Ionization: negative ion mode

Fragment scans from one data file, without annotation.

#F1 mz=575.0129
Dominant (over 70%): 169.0143, 457.0775. Minor (10 to 30%): 125.0248. Trace (up to 10%): 161.0251, 169.0503, 170.0182, 287.0551, 305.0675, 331.0467, 455.0617, 479.0597.

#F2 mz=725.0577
Dominant (over 70%): 169.0140. Minor (10 to 30%): 125.0248, 169.0502. Trace (up to 10%): 161.0242, 287.0559, 305.0673, 331.0458, 479.0599.

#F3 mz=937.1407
Dominant (over 70%): 169.0140. Major (30 to 70%): 457.0776. Minor (10 to 30%): 125.0248. Trace (up to 10%): 161.0242, 305.0673, 331.0458, 455.0619, 479.0599, 915.1625.

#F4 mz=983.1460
Dominant (over 70%): 169.0143. Major (30 to 70%): 457.0775. Minor (10 to 30%): 125.0248. Trace (up to 10%): 161.0251, 305.0675, 331.0467, 455.0617, 479.0597, 915.1616, 968.0737.

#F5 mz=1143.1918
Dominant (over 70%): 169.0143. Major (30 to 70%): 457.0775. Minor (10 to 30%): 125.0248. Trace (up to 10%): 161.0251, 305.0675, 331.0467, 455.0617, 479.0597, 915.1616, 968.0737.

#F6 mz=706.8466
Dominant (over 70%): 206.9727. Major (30 to 70%): 198.9374, 334.9110. Minor (10 to 30%): 145.9316, 162.9841, 190.9299, 232.9877, 235.9265, 250.9649, 258.9134, 332.9206, 385.9392, 394.8895, 400.9088, 402.8999, 468.8958, 604.8698, 672.8613.

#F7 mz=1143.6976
Dominant (over 70%): 169.0143, 457.0775. Minor (10 to 30%): 125.0248, 169.0503. Trace (up to 10%): 161.0251, 287.0551, 305.0675, 331.0467, 455.0617, 479.0597, 915.1616, 968.0737.

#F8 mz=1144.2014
Dominant (over 70%): 169.0143. Major (30 to 70%): 457.0775. Minor (10 to 30%): 125.0248. Trace (up to 10%): 161.0251, 287.0551, 305.0675, 331.0467, 455.0617, 479.0597, 915.1616, 968.0737.

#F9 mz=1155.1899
Dominant (over 70%): 169.0147, 457.0788. Trace (up to 10%): 125.0251, 305.0680, 331.0465, 455.0623, 479.0610, 915.1644, 968.0753.

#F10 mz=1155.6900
Dominant (over 70%): 169.0143. Major (30 to 70%): 457.0775. Minor (10 to 30%): 125.0248. Trace (up to 10%): 161.0251, 287.0551, 305.0675, 331.0467, 455.0617, 479.0597, 915.1616, 968.0737.

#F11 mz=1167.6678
Dominant (over 70%): 169.0143, 457.0775. Minor (10 to 30%): 125.0248, 169.0503. Trace (up to 10%): 161.0251, 287.0551, 305.0675, 331.0467, 455.0617, 479.0597, 915.1616, 968.0737.

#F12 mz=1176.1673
Dominant (over 70%): 169.0147, 457.0788. Minor (10 to 30%): 169.0507. Trace (up to 10%): 125.0251, 161.0252, 287.0573, 305.0680, 331.0465, 455.0623, 479.0610, 915.1644, 968.0753.
